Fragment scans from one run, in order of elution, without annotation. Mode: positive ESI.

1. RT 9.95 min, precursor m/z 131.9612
121.9659|9999
131.9611|3986
123.9617|727
103.9445|343
103.9570|270
89.9236|221
123.9398|204

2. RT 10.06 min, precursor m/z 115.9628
91.9983|9999
104.0073|9555
82.9899|2707
105.0054|2265
101.0049|1326
74.9374|1160
104.0865|1050
109.9384|829

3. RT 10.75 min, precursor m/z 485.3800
483.3903|9999
467.3503|6094
463.2010|5609
187.0569|5366
370.0370|5366
477.3993|5366
184.9774|4878
112.1179|4633
351.8900|4633
383.8697|4145
483.3432|4145
297.1669|3659
483.0157|3659
171.0425|3414
423.7722|3414
356.8942|3171
480.1311|2683

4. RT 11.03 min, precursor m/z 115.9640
115.9639|9999
91.9966|7192
105.0081|6664
82.9913|5790
102.0037|5615
101.0041|4912
92.9991|4560

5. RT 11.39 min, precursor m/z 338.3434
338.3446|9999
184.1657|1611
97.1009|1546
111.1158|1217
297.3332|1184
198.1891|1053
293.8784|1020
99.0801|954
226.2276|921
212.1957|855
303.3394|855
98.0989|822
331.8839|822
296.2899|789
121.1018|757
279.2876|757
221.2143|658
281.0850|658
162.9069|526
183.9697|460

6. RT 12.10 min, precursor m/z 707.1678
707.1678|9999
447.1156|618
343.0047|489
142.1030|438
551.3433|438
308.9039|386
355.0673|386
430.0883|360
301.0560|348
286.0251|334
663.8496|334
281.0455|322
510.9764|322
677.0024|322
139.0828|309
268.0056|309
344.9703|309
157.0861|296
181.0491|296
302.0577|283
302.8939|283
567.8900|283
226.0565|270
300.0603|270
346.3695|270
350.2728|270
360.0261|270
444.8178|270
468.8078|270
479.0902|270
525.4197|270
270.9746|257
301.0762|257
356.0667|257
452.9413|257
474.2993|257

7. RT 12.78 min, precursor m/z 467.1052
467.1026|9999
215.9641|1255
303.1665|1147
211.0163|896
401.3434|825
465.3454|788
400.7960|752
165.9257|645
126.0283|609
343.0249|573
163.0741|502
382.3738|502
328.9896|466
409.0003|466
362.0327|430
463.6574|430

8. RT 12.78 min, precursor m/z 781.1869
781.1895|9999
266.9962|725
355.0683|671
371.0998|658
283.0269|550
655.4920|523
301.0648|496
398.1964|496
299.0799|470
361.0136|470
653.4896|470
359.0273|456
423.2158|443
275.8905|429
297.0992|429
431.0944|429
432.1533|416
693.9786|416
357.0621|403
373.1135|403
448.1152|403
476.0105|403
167.0496|389
654.4836|389
152.9628|376
536.7670|376
181.0804|363
209.0333|363
307.1584|349
373.0850|349
356.0749|336
745.0774|336
760.6945|336
777.5517|336
250.9635|322
250.9877|322

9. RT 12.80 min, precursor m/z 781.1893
781.1890|9999
653.4598|1581
779.4843|1258
287.0078|1194
778.4890|1129
779.5155|1129
777.4782|1064
273.9239|1032
268.9952|1000
431.1231|1000
357.0602|871
430.0924|871
312.1927|839
317.9446|839
429.0233|839
447.1530|839
448.7415|839
301.0281|806
445.1264|806
447.2051|806
536.9128|806
99.0713|774
209.0140|742
431.0691|710
251.9661|677
301.0582|677
313.8828|677
546.6437|677
297.0892|645
286.0182|613
372.1017|613
433.0888|613
779.6108|613
281.1690|581
371.1072|581
656.4969|581

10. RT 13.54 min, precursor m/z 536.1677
299.0604|9999
503.1052|5927
519.1413|4611
281.0533|3166
536.1729|2722
149.0480|2425
504.1056|2037
359.0336|1908
225.0418|1704
521.1304|1518
505.1053|1500
346.9766|1444
520.1403|1407
282.0505|1389
415.0338|1371
301.0585|1241
344.9781|1166
300.0628|1019
223.0590|963
418.0284|944
147.0648|908
240.0894|908
281.2989|908
298.0770|908
221.0905|870
239.0979|852
299.0243|852
324.9866|778
345.9890|778
369.0711|778
283.0416|722
507.1038|722
361.0281|704
489.8179|685
506.0927|666
269.0941|630

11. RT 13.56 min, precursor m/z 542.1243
542.1218|9999
522.1379|1016
285.0487|926
539.1779|784
301.0576|712
165.0139|624
303.0622|624
221.0841|606
523.1373|606
509.1055|588
87.9798|535
123.0433|535
539.2249|517
193.0856|481
239.0688|481
300.0558|445
304.8665|445
419.0495|427
499.9019|410
250.0021|392
267.1216|392
497.3755|392
198.9697|374
283.0500|374
472.9794|374
192.0630|356
282.0519|356
328.9597|356
418.0314|356
537.6188|356
241.0918|339
285.0234|339
507.1057|339
539.2921|339
344.0226|321
302.8981|303

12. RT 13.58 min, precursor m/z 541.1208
541.1197|9999
301.0537|1410
344.9720|1256
300.0648|1128
521.1511|1077
417.0286|923
506.1157|923
149.0450|871
174.9939|795
226.0547|769
322.1286|718
331.9281|718
179.9954|692
216.0277|692
327.9632|666
225.0423|641
312.2487|641
167.0550|615
216.0009|615
222.0857|590
281.0762|590
283.0446|590
521.2078|590
522.1462|590
150.0514|564
207.8740|564
367.2168|564
313.1669|538
363.0406|538
123.0356|513
265.0180|513
346.9612|487
498.0147|487
535.8837|487
533.9249|461
281.1682|436

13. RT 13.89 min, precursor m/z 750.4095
709.3812|9999
710.3810|4914
711.3825|4582
695.3525|1138
693.3416|1009
694.3715|893
712.3775|850
487.1791|720
694.3384|691
713.3860|619
489.1643|591
219.0952|576
387.2005|562
453.0213|490
521.2223|461
445.2259|432
359.1821|418
111.1142|403
295.1604|403
251.9362|389
635.3363|389
221.1182|375
307.1154|375
331.1403|375
386.8972|375
421.0396|375
449.1538|375
173.1326|360
175.1024|360
345.1369|360
313.1314|346
575.3691|346
213.0283|331
253.0820|331
255.0163|331
491.1077|331

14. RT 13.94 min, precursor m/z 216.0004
173.9878|9999
87.9770|4428
204.1290|1781
135.0493|1553
107.0337|1506
157.9762|1416
177.9866|1278
205.0002|1187
178.1619|1141
101.0710|1050
174.9549|1050
202.1085|959
175.9831|867
193.9979|776
214.1095|731
176.9574|685

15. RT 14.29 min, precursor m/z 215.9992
173.9892|9999
87.9758|8344
174.9925|1040
157.0247|773
193.0040|773
174.9712|693
198.1541|693
115.0501|666
116.0724|666
209.0784|640
211.0395|586
192.1157|507
213.0419|507
150.0645|480
181.9260|427
151.9394|320

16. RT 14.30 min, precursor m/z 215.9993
173.9889|9999
87.9767|3364
122.0683|1058
87.9550|994
166.1144|929
125.0894|897
173.9309|769
195.9701|641
176.1028|609
148.9827|577

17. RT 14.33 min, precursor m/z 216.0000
87.9772|9999
173.9883|7187
80.9456|1255
173.9643|1103
146.0819|989
124.0867|875
90.9792|723
203.1593|723
202.0116|646
193.9819|608
176.9498|532

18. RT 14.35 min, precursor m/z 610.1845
610.1844|9999
355.0678|7563
239.0970|3674
285.0095|2189
356.0731|2131
221.0865|1916
357.0773|1837
281.0521|1576
299.0606|1565
373.0848|1361
266.9951|1269
265.0208|896
149.0646|839
577.1401|828
149.0434|703
283.0289|691
147.0667|669
400.9947|669
326.9676|612
195.9891|590
267.9947|590
607.2985|590
342.0208|578
593.1494|544
384.9370|533
241.0865|521
300.0580|521
578.1128|499
415.0480|476
417.0381|476
250.9632|431
287.0101|431
580.1129|431
577.0914|420
225.0417|408
489.0469|397

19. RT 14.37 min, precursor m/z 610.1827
355.0699|9999
610.1849|9086
356.0719|3491
357.0678|3112
239.0943|2303
299.0605|2142
221.0848|2109
266.9985|1835
285.0043|1366
418.9946|1261
281.0521|1221
577.1236|881
373.0820|825
149.0421|784
225.0458|752
400.9799|712
286.0065|703
489.0575|671
147.0664|663
384.9570|655
579.1231|614
371.0981|598
301.0567|582
300.0672|542
91.0582|533
240.1000|525
355.1293|453
578.1354|436
386.9562|404
415.0302|404
226.0457|380
268.9824|380
359.0279|372
222.0844|364
265.0171|364
419.9983|364

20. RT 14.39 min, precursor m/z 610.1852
355.0700|9999
610.1827|6611
299.0635|5527
221.0847|4802
356.0714|4604
225.0392|2632
285.0152|2203
357.0708|2138
149.0438|1776
167.0537|1776
267.0032|1776
147.0650|1578
239.0974|1546
415.0387|1382
271.1201|1250
326.9645|1217
402.9638|1086
240.0989|1053
281.0494|1053
223.0291|987
300.0634|987
577.1232|987
386.9414|921
192.9999|855
198.9720|855
255.0213|855
578.1239|855
430.9917|822
227.0277|789
268.0224|789
156.1672|757
249.9606|757
300.0380|757
328.9537|757
346.9790|757
361.0374|757

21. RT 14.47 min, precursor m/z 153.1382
153.1398|9999
121.9660|6982
123.9657|5634
131.9622|5580
133.9584|3757
146.9800|3281
144.9806|2829
147.9807|1402
148.9747|1323
125.0901|582
145.9870|582
103.9566|529
122.9686|476

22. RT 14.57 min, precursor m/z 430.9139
226.9511|9999
158.9648|4311
155.9975|1422
226.9784|1120
90.9756|948
387.1239|948
363.8246|905
158.9275|819
159.9545|733
234.1486|733
361.1830|646
295.8692|517
362.9364|517

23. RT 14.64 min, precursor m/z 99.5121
88.0049|9999
97.0092|8871
78.9965|4113
80.9397|3791
89.0000|3144
98.0074|2741
91.0111|2580

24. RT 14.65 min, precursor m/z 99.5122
97.0105|9999
88.0035|8876
78.9995|3574
89.0026|1902
98.0042|1210
93.0007|980
96.0087|951
91.0078|835
83.9980|576

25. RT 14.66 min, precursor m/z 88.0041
77.4973|9999
78.0061|8953

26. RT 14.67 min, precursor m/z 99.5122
97.0097|9999
88.0048|7236
87.0047|3120
93.0028|2035
78.9974|1991
89.0023|1881
83.9973|1261
79.9980|1040
90.0057|995
97.9976|708
76.9334|575
96.0081|575

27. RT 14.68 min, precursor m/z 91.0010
88.0040|9999
89.0023|2113
78.9995|2047
79.9978|981
85.0205|340
91.0017|217

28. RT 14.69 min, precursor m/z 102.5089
88.0235|9999
90.9992|7900
97.0268|3525
79.0193|3191
100.0052|2644
81.9958|1732
83.0003|1611
74.9388|1398
97.0107|973
90.0010|790
90.0188|790
87.9940|729
92.9495|669

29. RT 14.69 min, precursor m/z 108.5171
87.0037|9999
77.9994|7240
96.0091|4336
98.9487|3447
99.9463|3203
86.0063|1626
97.9547|1626
100.0277|1576
82.9301|1232
80.9418|1133
97.0070|985
89.9385|837
78.9981|788
82.9930|542

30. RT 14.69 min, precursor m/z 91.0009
88.0041|9999
78.9986|4582
89.0021|2229
87.0025|1188
83.9965|958
79.9974|917
91.0023|854

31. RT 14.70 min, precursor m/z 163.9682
163.9685|9999
121.9639|8500
123.9641|6074
133.9595|2915
131.9566|2671
119.9785|2632
78.9499|2348
158.9603|1983
140.9591|1863
96.9639|1660
139.9757|1578
160.9569|1335
126.9805|1053
84.9590|972
119.9966|931
157.9677|931
151.9540|850
152.9618|810
117.9344|769
143.9724|688
150.9476|688
152.9426|567
128.8373|486

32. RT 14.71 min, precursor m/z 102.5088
88.0232|9999
79.0173|7060
91.0007|3103
97.0286|1837
91.9989|1592
100.0055|1346
86.9928|1183
89.9998|1081
100.0326|735
81.9956|592
91.9663|551
79.0387|428
87.9625|408
100.0882|265

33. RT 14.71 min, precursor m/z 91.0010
88.0045|9999
91.0007|2727
79.0185|2208
77.9965|2142
87.0029|2077
76.0157|2013
79.9998|1883
84.9987|1688
87.8634|1559
78.9996|1428
87.9768|779

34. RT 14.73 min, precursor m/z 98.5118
96.0096|9999
97.0093|8134
87.0034|7709
86.0092|3374
78.0000|1927
80.9475|1687
88.0211|1566
86.9877|1445
88.0036|1445
81.9587|1205
90.9483|1024
95.1131|903

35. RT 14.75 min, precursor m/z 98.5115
87.0029|9999
88.0011|3056
77.9988|1841
88.0209|1180
96.0120|1180
79.0011|972
96.9984|798
87.0408|486

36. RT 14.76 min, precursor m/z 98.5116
87.0029|9999
96.0091|7558
97.0102|2683
78.0000|1057
82.9952|1003
90.9487|786
86.0049|704
89.9577|569
78.0877|406

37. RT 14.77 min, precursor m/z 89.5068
87.0034|9999
77.9978|2071
86.0061|743
82.9944|460
88.0067|319
78.9995|294
87.0286|219

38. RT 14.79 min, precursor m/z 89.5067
87.0035|9999
77.9980|2971
86.0051|690
88.0020|685
82.9956|528
79.0015|280

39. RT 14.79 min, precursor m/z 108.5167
87.0036|9999
77.9986|2861
96.0089|1826
86.0060|1471
82.9945|1307
97.0275|981
77.0036|831
99.9459|817
106.0306|804
98.0134|518
95.0115|477
100.9433|368
87.0313|354
80.9307|313

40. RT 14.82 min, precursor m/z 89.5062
87.0035|9999
77.9995|2634
86.0067|610
82.9934|307
88.0037|277

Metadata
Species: Citrus sinensis
Acquired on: maXis 4G
This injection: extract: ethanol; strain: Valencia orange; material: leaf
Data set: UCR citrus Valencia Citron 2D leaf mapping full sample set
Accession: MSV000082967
